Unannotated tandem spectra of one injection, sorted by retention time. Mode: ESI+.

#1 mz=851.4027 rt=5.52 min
 ProductMz       Int.
   107.973        124
   135.000        147
   153.995        197
   175.985        154
   222.067        130
   226.979        157
   235.982        127
   286.121        167
   299.191        154
   323.150        134
   324.733        114
   411.934        114
   414.321        154
   437.194        999
   438.196        488
   439.198        137
   451.962        120
   510.833        157
   572.107        134
   583.960        140
   625.365        137
   632.083        114
   644.074        134
   655.719        124
   675.990        120
   688.013        134
   692.395        154
   786.373        157

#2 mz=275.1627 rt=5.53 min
 ProductMz       Int.
   106.064        934
   140.955        410
   161.077        426
   169.091        999
   170.045        410
   183.911        802
   185.928        786
   191.038        508
   193.871        540
   201.118        770
   204.081        606
   204.170        524
   216.948        557
   223.095        639
   228.927        573
   236.162        524
   247.064        655
   261.073        688
   273.167        573

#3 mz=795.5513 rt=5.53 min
 ProductMz       Int.
   158.967        124
   206.039        137
   247.903        107
   296.989        121
   298.885        144
   313.900        134
   341.928        144
   357.150        131
   366.399        134
   371.157        151
   376.024        107
   391.136        134
   415.270        154
   459.134        168
   474.188        161
   481.998        151
   501.983        161
   515.826        161
   531.755        194
   554.155        131
   655.265        141
   679.150        151
   682.568        134
   725.295        107
   737.282        148
   740.404        114
   759.064        137
   795.545        999

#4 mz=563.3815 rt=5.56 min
 ProductMz       Int.
   120.079        514
   136.110        544
   144.075        940
   155.066        823
   156.985        749
   227.030        353
   231.027        602
   241.057        529
   248.794        514
   256.998        470
   317.131        455
   320.144        514
   325.206        705
   330.410        690
   338.059        999
   356.894        411
   373.727        397
   379.901        441
   391.443        602
   401.083        485
   402.120        646
   416.361        573
   435.165        544
   452.207        514
   484.434        500
   494.713        353
   495.989        602
   561.350        441

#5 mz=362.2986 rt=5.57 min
 ProductMz       Int.
    53.964        302
   101.123        151
   102.090        999
   103.098        230
   123.116        639
   128.104        402
   149.019        359
   150.988        302
   157.018        295
   162.073        101
   183.011        237
   184.168        151
   219.064        338
   245.109        331
   266.052        446
   279.067        187
   283.258        884
   284.273        331
   284.314         43
   302.194        309
   317.134        244
   333.696        223
   335.152        295
   340.317        661

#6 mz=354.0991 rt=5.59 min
 ProductMz       Int.
   115.031        999
   116.025        242
   116.097        141
   128.901        156
   134.857        212
   141.012        540
   143.042        212
   145.099        262
   152.997        323
   179.986        141
   182.102        247
   185.058        217
   186.050        161
   196.091        166
   210.985        217
   225.007        227
   247.114        131
   248.145        217
   248.932        333
   251.161        161
   254.862        217
   272.063        131
   312.839        192
   313.167        192
   331.131        217
   331.214        166
   343.932         76
   352.161        182

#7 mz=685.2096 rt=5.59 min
 ProductMz       Int.
   155.014         89
   186.928         72
   203.115         72
   220.093         72
   279.147         70
   282.295         68
   298.031        120
   299.031         98
   313.219         98
   318.064         65
   318.895         65
   339.069         79
   339.107         66
   341.067         74
   347.203         63
   353.365         76
   354.095        999
   355.035         76
   355.101        153
   356.088        390
   357.097        155
   362.951         65
   391.979         81
   399.053         63
   490.830         65
   554.988         68
   582.422         66
   603.426         87

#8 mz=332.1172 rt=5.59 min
 ProductMz       Int.
    98.996        373
   109.103        395
   116.005        432
   121.063        529
   121.089        336
   123.041        492
   139.071        380
   144.991        358
   149.089        388
   151.111        365
   154.013        999
   154.041        343
   155.017        328
   156.016        522
   157.095        343
   166.063        336
   200.103        336
   202.019        336
   203.033        559
   212.019        328
   212.073        768
   213.075        708
   225.880        328
   230.027        380
   252.120        388
   274.062        358
   276.052        485
   277.053        388

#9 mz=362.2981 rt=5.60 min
 ProductMz       Int.
    91.059        158
   102.087        683
   123.113        162
   124.123        315
   125.099        140
   126.971        184
   126.994        140
   145.046        158
   165.085        210
   189.021        158
   189.150        140
   202.111        245
   203.113        140
   225.067        166
   236.866        140
   261.861        166
   262.925        136
   269.100        149
   276.172        149
   282.710        153
   283.142        140
   283.266        999
   284.257        285
   302.194        342
   303.195        180
   331.990        184
   340.309        162
   341.316        166

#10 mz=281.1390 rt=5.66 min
 ProductMz       Int.
   103.050        422
   105.068        999
   106.074        488
   110.975        444
   119.082        855
   132.082        655
   133.075        655
   134.068        555
   134.938        344
   137.020        455
   139.926        522
   149.907        599
   163.068        644
   167.157        477
   176.077        466
   184.106        488
   193.159        355
   197.020        377
   197.924        455
   209.116        411
   210.127        433
   210.985        355
   224.109        366
   230.924        533
   243.057        444
   252.813        355
   263.109        411
   279.150        533

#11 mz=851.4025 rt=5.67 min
 ProductMz       Int.
   133.978        233
   134.003        239
   151.069        185
   190.018        212
   208.061        217
   226.946        282
   251.192        185
   304.968        217
   359.938        233
   380.036        190
   395.434        277
   437.193        999
   443.840        190
   458.178        223
   469.878        288
   474.814        195
   487.075        185
   492.250        223
   524.800        261
   643.810        217
   650.545        239
   667.436        239
   684.659        228
   765.999        266
   801.001        206
   807.980        320
   808.138        228
   809.006        195

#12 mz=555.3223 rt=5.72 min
 ProductMz       Int.
   104.038        214
   131.906        199
   133.086        209
   152.856        199
   206.196        194
   233.090        383
   234.093        204
   237.298        263
   240.986        199
   249.137        164
   251.113        214
   268.043        253
   289.150        999
   290.155        288
   301.171        159
   307.155        169
   308.171        179
   312.290        184
   331.359        259
   337.090        234
   340.990        298
   399.144        224
   440.021        189
   514.971        263
   532.260        283
   539.373        159
   553.344        229
   553.676        313

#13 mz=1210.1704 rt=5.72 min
 ProductMz       Int.
   159.072        139
   175.149        102
   177.027        124
   233.092        357
   238.056        186
   243.132        139
   287.192        120
   288.766        113
   289.152        999
   290.147        215
   307.156        248
   308.094        120
   309.199        153
   318.036        113
   444.848        139
   481.849        128
   556.951        109
   634.712        106
   698.678        109
   723.913        131
   849.966        139
   863.640        124
   881.023        109
   881.879        164
   943.939        113
   944.010        157
   948.292        109
  1201.612        215

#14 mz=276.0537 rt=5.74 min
 ProductMz       Int.
    95.048        340
   107.967        305
   114.008        749
   123.045        333
   124.042        257
   126.009        291
   128.057        319
   154.017        999
   155.011        243
   156.013        305
   169.011        257
   173.069        326
   174.870        270
   177.019        270
   183.119        340
   185.117        284
   188.146        257
   193.051        257
   200.920        368
   202.050        305
   202.130        291
   204.155        236
   215.079        319
   234.944        236
   240.983        236
   260.122        243
   261.067        368
   274.171        264

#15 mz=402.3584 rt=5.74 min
 ProductMz       Int.
   102.882        211
   141.069        175
   153.028        252
   165.052        196
   182.780        201
   185.161        227
   191.063        273
   204.966        175
   205.052        170
   210.760        175
   215.079        221
   217.030        206
   244.910        227
   246.086        227
   257.120        232
   259.083        190
   261.109        258
   281.006        288
   283.260        999
   284.263        458
   300.256        190
   300.363        232
   309.136        211
   321.203        237
   323.239        216
   324.231        206
   341.166        190
   379.161        180

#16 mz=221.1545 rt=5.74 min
 ProductMz       Int.
    77.026        494
   103.994        360
   118.924        371
   125.002        824
   137.064        299
   140.007        391
   142.990        309
   148.010        319
   149.109        422
   149.126        227
   160.987        443
   163.071        247
   164.076        340
   167.032        443
   177.024        391
   178.122        299
   178.994        999
   180.005        319
   198.011        330
   209.085        412

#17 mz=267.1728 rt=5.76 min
 ProductMz       Int.
    98.984        999
   112.953        147
   156.084        335
   175.004        176
   184.071        335
   197.887        194
   205.000         94

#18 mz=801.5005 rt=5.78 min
 ProductMz       Int.
   160.965        354
   216.924        326
   244.126        290
   245.094        290
   258.935        312
   332.846        255
   372.865        319
   383.899        198
   405.179        191
   408.463        283
   459.201        234
   467.211        262
   482.990        326
   483.882        269
   497.222        220
   499.088        248
   510.136        220
   518.840        276
   537.405        227
   542.173        191
   606.710        198
   611.677        227
   612.997        198
   654.342        290
   711.228        227
   731.746        241
   744.400        262
   801.494        999

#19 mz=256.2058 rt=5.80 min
 ProductMz       Int.
    59.087        185
    66.949        181
    97.991        159
   114.950        152
   116.001        152
   130.063        170
   133.876        163
   142.070        308
   144.173        148
   156.081        271
   157.083        159
   158.092        156
   159.059        177
   160.163        195
   162.931        170
   164.980        203
   168.080        185
   171.103        999
   172.108        568
   178.917        195
   184.108        640
   189.070        170
   193.059        156
   198.125        159
   226.145        174
   229.023        170
   239.942        156
   242.229        188

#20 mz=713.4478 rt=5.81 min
 ProductMz       Int.
   155.068        102
   227.123        121
   231.082        118
   243.125        151
   274.148        151
   283.088        148
   294.907         99
   316.171         96
   345.066        107
   345.270        107
   353.177        123
   357.202        118
   361.905        115
   364.199        121
   367.092        137
   400.278        115
   402.264         91
   413.260        118
   424.253         99
   438.844         99
   438.877         93
   450.199         93
   496.379         91
   504.764        112
   524.796         96
   566.062        121
   598.951        102
   713.439        999

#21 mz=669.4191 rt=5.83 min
 ProductMz       Int.
   101.936        123
   114.869         95
   139.064         80
   141.047         70
   259.115         77
   262.103        115
   263.972         91
   283.259         71
   284.225        101
   286.009        106
   329.966         86
   337.306         82
   339.836         73
   359.199         71
   387.073         86
   407.205        110
   419.231        123
   435.216         75
   452.072         70
   517.092         73
   521.159         73
   551.777         70
   567.873         66
   573.836         91
   579.663         82
   597.340         80
   628.360        102
   669.413        999

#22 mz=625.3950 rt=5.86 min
 ProductMz       Int.
    94.909         87
   109.059         99
   109.103         87
   116.106         89
   158.977        108
   181.029         89
   199.088         79
   281.016        120
   287.144         93
   288.029         83
   332.298         83
   347.073         95
   347.188         83
   348.904         79
   360.827         83
   367.134         79
   375.202         85
   407.191        233
   415.119         79
   435.274        100
   436.882        118
   478.691         81
   498.501        128
   570.028         81
   589.403         85
   595.779         89
   623.838         93
   625.391        999

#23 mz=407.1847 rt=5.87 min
 ProductMz       Int.
    46.994        468
    53.072        448
   105.070        489
   107.085        552
   115.085        427
   122.094        489
   123.110        375
   133.060        780
   159.112        375
   164.158        520
   169.096        458
   171.115        999
   209.027        468
   229.188        500
   234.839        395
   255.128        427
   268.255        416
   271.948        395
   285.148        437
   310.250        416
   313.082        385
   323.228        510
   345.199        375
   348.224        541
   368.206        468
   390.188        437
   395.719        552
   407.189        375

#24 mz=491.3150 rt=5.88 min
 ProductMz       Int.
   110.980         89
   123.044         65
   146.026         65
   146.867         75
   194.109         76
   200.773        108
   208.949         91
   209.009         68
   222.097         83
   229.936         70
   235.175         76
   257.113        127
   257.150        999
   257.953         78
   258.147        187
   259.067         75
   259.136        157
   263.106         87
   272.151         81
   275.158        121
   276.145         67
   318.852         68
   336.122         81
   345.869         70
   348.885         84
   369.107         84
   391.230         89
   474.771         78

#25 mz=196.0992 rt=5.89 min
 ProductMz       Int.
    58.088        462
    94.005        386
    97.062        369
    97.987        361
   101.011        395
   101.951        462
   119.048        344
   125.025        369
   130.965        462
   133.044        353
   134.936        411
   138.956        369
   139.038        537
   140.049        344
   144.993        327
   146.067        520
   147.043        487
   147.985        411
   164.048        411
   165.058        470
   173.080        999
   174.967        437
   178.970        420
   182.083        487
   187.003        336
   191.108        403
   192.007        344
   192.115        411

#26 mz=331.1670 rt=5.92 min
 ProductMz       Int.
    58.969        156
    98.029        153
   105.074        226
   109.009        146
   115.057        123
   121.064        183
   127.013        323
   128.016        153
   135.086        140
   136.973        163
   148.121        143
   149.092        137
   154.009        120
   159.029        127
   160.186        150
   172.992        120
   177.005        176
   187.014        140
   219.039        999
   220.042        373
   240.268        400
   256.175        130
   260.918        233
   261.095        130
   270.185        146
   275.109        243
   280.025        173
   284.866        150

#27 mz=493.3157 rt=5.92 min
 ProductMz       Int.
   111.041        189
   123.112        292
   124.099        184
   136.045        165
   150.087        151
   155.065        189
   171.061        240
   174.044        179
   191.048        151
   200.979        203
   233.058        207
   241.171        226
   243.119        207
   259.115        207
   262.722        151
   283.021        236
   285.185        179
   316.302        146
   342.818        207
   343.142        160
   348.904        221
   366.154        236
   396.750        132
   405.163        160
   431.267        250
   476.160        189
   490.296        170
   493.315        999

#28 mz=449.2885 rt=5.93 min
 ProductMz       Int.
   154.098        832
   156.089        666
   188.903        716
   215.122        516
   216.093        716
   218.072        882
   240.893        449
   240.982        816
   258.903        999
   275.138        550
   281.824        433
   285.888        500
   297.009        666
   298.224        516
   299.921        632
   305.953        882
   308.930        616
   313.861        683
   317.883        599
   326.166        550
   337.185        449
   337.847        583
   353.129        466
   358.121        383
   369.143        433
   375.248        632
   383.139        566
   447.304        566

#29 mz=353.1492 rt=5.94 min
 ProductMz       Int.
    69.005        361
    98.981        235
   100.115        289
   109.011        289
   109.099        265
   113.078        247
   115.031        999
   118.079        235
   141.010        343
   142.008        241
   151.990        247
   152.995        235
   158.966        265
   161.132        295
   168.990        307
   184.106        277
   189.024        223
   210.129        253
   218.922        307
   239.052        235
   245.094        271
   249.868        277
   255.192        313
   271.902        361
   283.108        229
   290.185        247
   324.313        253
   351.171        319

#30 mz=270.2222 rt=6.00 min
 ProductMz       Int.
    99.940        212
   120.019        121
   123.116        224
   131.079        293
   136.085        276
   156.087        293
   158.102        172
   163.872        195
   166.104        218
   166.972         92
   170.062        310
   170.094        241
   171.103        999
   171.934        212
   172.110        620
   173.116        201
   184.068        109
   184.106         86
   185.122        253
   193.151        132
   207.034        235
   217.106        293
   223.121        270
   226.155        230
   227.120        270
   227.159        218
   237.105        299
   270.221        477

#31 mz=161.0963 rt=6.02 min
 ProductMz       Int.
    73.974        201
   101.947        320
   102.042        276
   103.054        295
   104.061        283
   105.069        276
   115.051        490
   116.931        170
   117.068        182
   118.070        226
   120.081        264
   121.066        390
   122.063        245
   128.062        867
   129.066        358
   131.048        766
   132.052        773
   144.089        270
   145.060        999
   146.070        258
   147.078        251
   155.057        609
   156.069        245

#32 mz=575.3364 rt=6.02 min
 ProductMz       Int.
    80.091        110
   213.054        115
   257.087        122
   258.980        118
   277.184        103
   279.180        125
   291.818         96
   295.080        146
   299.158        999
   300.167        296
   307.054         92
   313.864        106
   315.117         94
   315.158        176
   316.138         99
   317.172         92
   318.165        101
   321.159         96
   333.131        110
   343.220        115
   351.183        118
   360.275         96
   376.116        106
   376.301        127
   432.864         92
   466.811        101
   499.043        103
   573.821        134

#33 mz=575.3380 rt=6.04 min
 ProductMz       Int.
    50.936        156
   145.017        156
   149.024        100
   158.939        126
   195.170        117
   217.074        106
   219.064        134
   234.172        128
   262.161         98
   281.176        173
   283.209        106
   288.022         98
   295.235        140
   297.060        106
   299.022        112
   299.159        999
   299.828        126
   300.163        148
   301.122        100
   317.165        226
   331.123        145
   346.828        145
   351.138         98
   359.074        151
   368.348         98
   455.757        117
   541.376        120
   573.326        131

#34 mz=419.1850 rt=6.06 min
 ProductMz       Int.
   105.070        320
   111.085        272
   133.095        292
   161.097        258
   171.024        347
   199.029        265
   202.104        279
   203.155        333
   215.096        251
   223.121        320
   226.892        333
   233.052        374
   249.099        251
   253.266        238
   280.892        306
   281.820        326
   286.110        340
   286.841        313
   299.842        313
   303.018        279
   318.778        360
   334.781        245
   350.758        265
   359.248        272
   375.113        279
   404.722        265
   417.275        279
   419.190        999

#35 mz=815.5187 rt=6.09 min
 ProductMz       Int.
   117.066         87
   199.085         71
   241.063         91
   258.158        116
   259.060         73
   260.877         89
   287.145         91
   335.210         82
   363.250        118
   398.293         91
   413.203         71
   414.264        118
   479.275         80
   489.309         73
   513.874         89
   547.777         89
   551.295         85
   566.072         73
   570.765         85
   573.745         76
   583.719         89
   586.198         78
   649.804         96
   670.031         71
   689.386         96
   744.889        105
   812.904         87
   815.517        999

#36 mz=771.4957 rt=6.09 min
 ProductMz       Int.
   108.000         97
   127.108        103
   155.081         97
   156.950        107
   174.068         74
   184.165         91
   186.082         93
   187.020         93
   213.104         74
   231.160         80
   271.138         76
   274.188        105
   343.209         89
   367.069         78
   391.183         82
   411.760         86
   419.213         74
   419.714         84
   514.208         91
   516.987        131
   539.599         93
   575.477         84
   602.678         95
   686.379         76
   689.929         76
   758.153         80
   769.209         86
   771.484        999

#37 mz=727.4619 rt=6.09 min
 ProductMz       Int.
   170.088        129
   184.176        169
   244.101        138
   246.109        123
   260.125        126
   266.166        138
   285.024        114
   287.138        120
   291.227        132
   292.093        129
   292.893        135
   326.871        129
   337.097        114
   341.188        123
   384.289        147
   391.199        123
   415.241        132
   432.165        111
   460.037        120
   467.328        111
   470.185        114
   564.784        129
   580.823        126
   584.239        129
   602.290        120
   604.619        114
   641.356        208
   727.455        999

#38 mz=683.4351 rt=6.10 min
 ProductMz       Int.
    95.045        720
   141.052        704
   142.053        639
   144.082        819
   183.097        852
   185.112        852
   187.056        737
   190.927        917
   214.842        590
   217.109        754
   234.081        655
   244.135        803
   283.266        688
   359.202        770
   409.945        917
   416.930        590
   428.177        671
   434.912        655
   442.316        622
   473.744        786
   495.408        999
   572.316        590
   584.917        590
   609.371        655
   658.887        720
   680.390        688
   680.460        655
   681.574        737

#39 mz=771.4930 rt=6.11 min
 ProductMz       Int.
   145.128         50
   157.082         45
   178.225         39
   203.059         46
   215.087         46
   230.109         48
   258.138         47
   262.109         40
   265.741         41
   271.154         43
   315.199         48
   336.867         45
   345.192         45
   375.217         39
   392.188         40
   403.434         41
   420.224         46
   438.977         54
   442.747         42
   467.194         41
   507.272         71
   517.105         50
   604.071         56
   652.821         41
   663.160         39
   670.376         39
   685.380         74
   771.487        999

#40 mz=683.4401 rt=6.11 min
 ProductMz       Int.
   141.061        132
   143.085         94
   155.068        111
   156.071         92
   215.087         84
   217.086        103
   220.078        118
   226.946        111
   291.230        109
   322.928         88
   331.170        105
   332.172        180
   350.299         84
   405.780         86
   419.245         84
   429.145         82
   432.728         94
   453.906         86
   455.018        111
   487.818        105
   499.475         82
   512.999        107
   557.430         90
   642.861         84
   646.131         82
   681.060         84
   681.481         82
   683.431        999

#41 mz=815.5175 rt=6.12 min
 ProductMz       Int.
   135.000        347
   175.033        428
   175.106        398
   298.905        408
   312.192        398
   316.100        367
   318.895        347
   329.243        479
   336.086        489
   343.228        520
   355.301        449
   447.046        418
   451.256        489
   546.334        336
   554.013        347
   560.177        367
   579.452        510
   594.701        418
   633.163        418
   638.217        347
   650.129        408
   728.445        357
   729.395        387
   741.058        357
   759.902        336
   791.969        428
   812.528        357
   815.518        999

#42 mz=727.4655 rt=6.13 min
 ProductMz       Int.
   110.065         32
   151.179         48
   186.088         39
   202.084         40
   214.119         59
   228.138         43
   241.060         34
   243.116         34
   259.108         33
   287.149         46
   288.150         33
   303.139         31
   406.787         32
   429.937         42
   455.056         34
   479.230         35
   482.491         43
   499.181         40
   516.254         35
   537.142         35
   641.337         64
   641.349         65
   651.997         36
   671.865         40
   680.249         33
   686.462         40
   723.960         35
   727.457        999

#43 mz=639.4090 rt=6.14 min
 ProductMz       Int.
   171.100         94
   175.945        130
   183.100        143
   202.146         98
   209.093         94
   215.081        110
   244.128        107
   261.983        152
   285.107        174
   286.080        107
   302.136         92
   306.130        116
   319.044        103
   334.136         98
   347.689         92
   348.041        130
   359.187         92
   375.201        112
   393.924        105
   413.215         98
   518.772        103
   553.302        101
   558.275        101
   567.327         98
   568.313         94
   587.538        103
   607.471        134
   639.403        999

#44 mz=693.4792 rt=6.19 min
 ProductMz       Int.
   119.049         33
   135.081         27
   160.990         32
   167.134         34
   231.063         26
   276.820         41
   301.138         43
   312.107         34
   326.108         33
   339.322         24
   381.248         29
   384.231         33
   398.083         24
   402.942         32
   405.099         30
   413.268         26
   413.960         28
   414.260         30
   417.905         26
   419.185         41
   420.170         25
   450.055         31
   485.762         25
   502.205         34
   525.295         32
   617.124         38
   677.060         26
   693.473        999

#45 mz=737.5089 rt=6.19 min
 ProductMz       Int.
    97.064        560
   108.963        999
   119.086        899
   135.000        799
   192.057        899
   195.033        919
   204.058        759
   210.041        859
   216.907        999
   222.120        699
   225.990        819
   232.187        719
   239.197        959
   246.932        599
   273.121        759
   301.132        859
   371.126        839
   385.296        599
   405.119        799
   419.180        659
   460.263        719
   492.855        639
   493.726        579
   504.719        579
   505.135        979
   570.327        599
   623.738        560
   735.501        879

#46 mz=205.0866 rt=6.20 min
 ProductMz       Int.
    91.053        304
   103.054        285
   108.080        273
   116.967        304
   117.049        341
   125.045        254
   146.069        254
   160.912         31
   160.988        124
   184.992        168
   185.038        211
   191.144        999
   192.150        248
   203.124        242

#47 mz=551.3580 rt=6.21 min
 ProductMz       Int.
    47.910         37
    98.039         41
   123.955         38
   127.038         33
   143.037         33
   155.073         39
   171.068         38
   173.042         39
   243.134         36
   262.067         49
   271.170         44
   273.138         42
   279.060         36
   279.200         33
   287.141         37
   288.146         41
   298.286         46
   304.148         39
   313.166         34
   322.087         33
   331.179         34
   465.253         87
   466.248         96
   467.224         37
   473.080         46
   474.792         41
   479.251         46
   551.355        999

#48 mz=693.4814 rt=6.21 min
 ProductMz       Int.
   165.090        174
   222.919        139
   249.953        178
   260.089        114
   271.288        114
   279.047        224
   282.894        142
   288.914        114
   301.141        139
   302.142        121
   333.057        114
   333.147        128
   351.436        153
   352.896        135
   371.156        164
   372.162        121
   388.456        178
   415.269        160
   418.231        160
   419.355        164
   433.121        167
   474.389        132
   481.390        174
   601.163        146
   607.833        128
   617.153        128
   622.922        132
   693.474        999

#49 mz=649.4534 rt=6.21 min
 ProductMz       Int.
   230.921         49
   253.072         39
   262.067         37
   269.067         36
   277.105         44
   277.188         37
   277.218         36
   278.103         34
   295.765         37
   299.125         34
   305.984         36
   315.106         48
   323.203         41
   337.192         35
   371.160         44
   425.122         37
   440.045         35
   446.263         34
   481.265         73
   482.241         64
   490.798         37
   503.888         42
   517.290         40
   596.308         38
   596.891         38
   632.512         40
   647.447         40
   649.447        999

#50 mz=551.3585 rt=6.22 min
 ProductMz       Int.
   111.041         40
   116.950         26
   127.032         95
   140.086         28
   141.052         44
   142.058         32
   155.064         36
   156.074         89
   157.082         27
   171.062         79
   172.067         27
   184.110         41
   185.074         28
   199.091         68
   203.209         24
   213.115         25
   215.093         35
   243.113         39
   287.143         72
   288.152         37
   304.138         23
   331.168         32
   465.245        139
   466.250         52
   472.297         23
   479.257         44
   480.261         24
   551.353        999

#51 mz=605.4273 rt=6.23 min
 ProductMz       Int.
   119.091         26
   154.966         31
   160.927         23
   172.851         30
   203.010         28
   264.975         24
   280.918         24
   290.259         24
   334.012         30
   343.161         25
   366.337         28
   376.239         30
   379.854         30
   386.951         26
   389.904         36
   390.010         27
   392.357         28
   399.935         24
   421.199         34
   428.712         31
   473.271         24
   502.883         23
   525.466         32
   567.322         27
   576.723         25
   581.868         24
   599.047         28
   605.421        999

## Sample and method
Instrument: maXis
Preparation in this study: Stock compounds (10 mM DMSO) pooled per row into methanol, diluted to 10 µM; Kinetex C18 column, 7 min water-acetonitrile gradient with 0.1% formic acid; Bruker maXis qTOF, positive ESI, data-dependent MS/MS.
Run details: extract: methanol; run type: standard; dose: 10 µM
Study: NIH Pharmacologically Active Library
